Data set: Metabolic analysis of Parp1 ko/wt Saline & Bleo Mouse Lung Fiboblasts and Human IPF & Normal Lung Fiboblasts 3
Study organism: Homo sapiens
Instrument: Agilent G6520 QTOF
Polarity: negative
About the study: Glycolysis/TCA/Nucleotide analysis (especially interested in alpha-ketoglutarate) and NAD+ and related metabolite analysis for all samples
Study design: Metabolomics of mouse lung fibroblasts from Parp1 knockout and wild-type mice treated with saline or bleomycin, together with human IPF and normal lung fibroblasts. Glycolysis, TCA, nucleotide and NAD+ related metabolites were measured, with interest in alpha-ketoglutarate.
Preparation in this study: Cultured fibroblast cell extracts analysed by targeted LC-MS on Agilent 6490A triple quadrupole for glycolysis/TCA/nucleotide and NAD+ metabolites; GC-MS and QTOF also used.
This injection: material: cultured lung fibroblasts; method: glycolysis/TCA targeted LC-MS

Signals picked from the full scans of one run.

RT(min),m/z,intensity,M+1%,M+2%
19.32,134.036,2.6e3,-,-
19.34,417.095,2.2e3,-,-
19.34,377.992,1.7e3,-,-
19.34,206.967,1.4e3,-,-
19.34,431.112,1.1e3,-,-
19.37,184.985,2.5e4,-,-
19.37,152.046,1.1e3,-,-
19.39,226.941,4.7e3,12,-
19.39,370.977,2.7e3,-,-
19.41,256.237,1.3e3,-,-
19.41,340.941,1.2e3,-,-
19.55,285.097,1.3e3,-,-
19.67,959.980,1.6e3,-,-
19.70,312.906,1.4e3,-,-
19.72,256.235,1.4e3,-,-
19.74,226.941,2.5e3,-,-
19.75,166.974,4.6e3,15,-
19.77,244.951,3.8e3,15,-
19.77,322.931,1.9e3,-,-
19.77,148.964,1.3e3,-,-
19.79,78.959,2.1e3,-,-
19.82,156.937,1.7e3,-,-
19.84,285.098,1.1e3,-,-
19.85,174.954,1.6e3,-,-
19.87,234.921,1.2e3,-,-
19.95,194.905,3.1e3,-,-
19.99,441.038,8.4e3,-,-
19.99,440.040,1.9e3,-,-
20.00,426.020,3.0e4,14,4
20.00,440.036,1.6e3,-,-
20.00,503.996,1.6e3,30,-
20.08,261.059,1.4e3,-,-
20.08,285.101,1.1e3,-,-
20.12,176.044,1.2e3,-,-
20.13,128.034,1.3e3,-,-
20.18,256.235,1.3e3,-,-
20.18,193.053,1.2e3,-,-
20.22,312.902,1.4e3,32,-
20.23,330.919,1.2e3,-,-
20.28,330.917,1.4e3,-,-
20.32,285.099,1.3e3,-,-
20.45,288.912,1.4e3,-,-
20.53,338.988,7.0e3,11,-
20.60,959.986,1.9e3,-,-
20.60,807.989,1.8e3,-,-
20.63,209.933,1.6e3,-,-
20.68,487.283,1.6e3,-,-
20.76,403.553,2.4e4,13,-
20.78,808.116,2.7e4,28,12
20.78,959.986,2.1e3,-,-
20.78,830.098,1.3e3,-,-
20.78,832.059,1.3e3,40,-
20.78,134.047,1.2e3,-,-
20.80,194.905,3.5e3,-,-
20.80,1042.040,1.6e3,-,-
20.80,832.068,1.2e3,-,-
20.81,404.055,7.3e3,42,-
20.83,387.549,6.3e3,33,-
20.83,776.107,5.9e3,35,11
20.85,442.014,4.2e3,18,-
20.88,116.971,1.1e3,-,-
20.93,256.236,1.3e3,-,-
21.06,248.974,2.2e3,-,-
21.08,330.915,1.4e3,-,-
21.08,382.547,1.4e3,-,-
21.10,371.536,3.7e3,32,-
21.11,173.957,2.0e3,-,-
21.11,157.122,1.6e3,-,-
21.11,766.102,1.5e3,-,-
21.13,744.081,4.3e3,26,10
21.13,382.551,1.5e3,-,-
21.23,880.020,1.4e4,22,-
21.23,896.017,2.8e3,-,-
21.23,1176.231,1.8e3,-,-
21.23,967.999,1.4e3,-,-
21.25,261.057,1.9e3,-,-
21.25,330.918,1.6e3,-,-
21.28,288.909,1.9e3,-,-
21.39,248.971,1.6e3,-,-
21.39,233.924,1.1e3,-,-
21.51,286.911,3.6e3,-,-
21.54,249.036,2.2e3,-,-
21.56,959.988,1.4e3,-,-
21.56,256.235,1.3e3,-,-
21.59,292.890,1.1e3,-,-
21.66,285.098,1.4e3,-,-
21.68,210.931,4.6e3,-,-
21.71,487.283,1.2e3,-,-
21.71,256.236,1.2e3,-,-
21.73,208.934,9.7e3,-,-
21.86,312.906,2.0e3,-,-
21.89,234.920,1.2e3,-,-
21.96,248.970,1.6e3,-,-
22.07,857.973,1.2e3,-,-
22.12,505.986,1.4e4,14,5
22.12,426.019,3.5e3,20,-
22.14,516.020,2.1e3,-,-
22.17,426.022,3.2e3,-,-
22.22,283.264,2.9e3,-,-
22.22,193.053,1.1e3,-,-
